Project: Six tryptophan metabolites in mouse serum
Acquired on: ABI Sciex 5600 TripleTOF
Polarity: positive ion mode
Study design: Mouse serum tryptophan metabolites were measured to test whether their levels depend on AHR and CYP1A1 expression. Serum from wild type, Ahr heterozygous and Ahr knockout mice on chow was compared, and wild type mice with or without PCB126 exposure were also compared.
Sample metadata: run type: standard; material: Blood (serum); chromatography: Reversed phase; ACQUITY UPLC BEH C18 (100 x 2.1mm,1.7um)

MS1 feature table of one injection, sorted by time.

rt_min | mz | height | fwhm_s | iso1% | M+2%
16.66 | 800.593 | 1.6e3 | 39 | - | -
16.66 | 780.067 | 1.6e3 | 28 | - | -
16.66 | 876.586 | 1.6e3 | 49 | - | -
16.66 | 741.529 | 1.4e3 | 39 | - | -
16.71 | 731.603 | 1.0e4 | 124 | 59 | -
16.71 | 797.078 | 1.4e3 | 21 | - | -
16.75 | 758.159 | 1.7e3 | 28 | - | -
16.75 | 841.337 | 1.4e3 | 21 | - | -
16.79 | 399.307 | 3.3e3 | 23 | - | -
16.79 | 487.359 | 2.9e3 | 21 | - | -
16.79 | 438.379 | 1.7e3 | 26 | - | -
16.79 | 828.609 | 1.6e3 | 8 | - | -
16.84 | 742.569 | 3.3e3 | 117 | - | -
16.84 | 814.544 | 2.1e3 | 36 | - | -
16.84 | 803.557 | 1.8e3 | 52 | - | -
16.88 | 793.556 | 2.2e3 | 13 | - | -
16.88 | 839.559 | 1.5e3 | 21 | 85 | -
16.92 | 768.583 | 2.0e4 | 161 | 52 | -
16.92 | 443.333 | 6.0e3 | 23 | 32 | -
16.92 | 808.071 | 1.8e3 | 49 | 71 | -
16.92 | 420.758 | 1.7e3 | 36 | - | -
16.92 | 800.576 | 1.5e3 | 18 | - | -
16.92 | 482.403 | 1.4e3 | 21 | - | -
16.92 | 892.583 | 1.3e3 | 18 | - | -
16.97 | 795.569 | 2.5e3 | 78 | - | -
16.97 | 785.085 | 1.5e3 | 18 | - | -
16.97 | 790.612 | 1.4e3 | 18 | - | -
17.01 | 784.072 | 2.0e3 | 16 | - | -
17.01 | 858.597 | 1.4e3 | 47 | - | -
17.05 | 256.263 | 2.1e3 | 18 | - | -
17.05 | 746.565 | 2.0e3 | 23 | - | -
17.05 | 815.044 | 1.4e3 | 16 | - | -
17.10 | 826.593 | 2.3e3 | 73 | - | -
17.10 | 855.567 | 1.5e3 | 60 | - | -
17.10 | 866.572 | 1.5e3 | 39 | - | -
17.14 | 771.606 | 2.0e3 | 18 | - | -
17.14 | 798.538 | 1.7e3 | 8 | - | -
17.18 | 720.552 | 1.7e3 | 34 | - | -
17.22 | 763.591 | 8.5e3 | 176 | - | -
17.22 | 759.154 | 1.3e3 | 21 | - | -
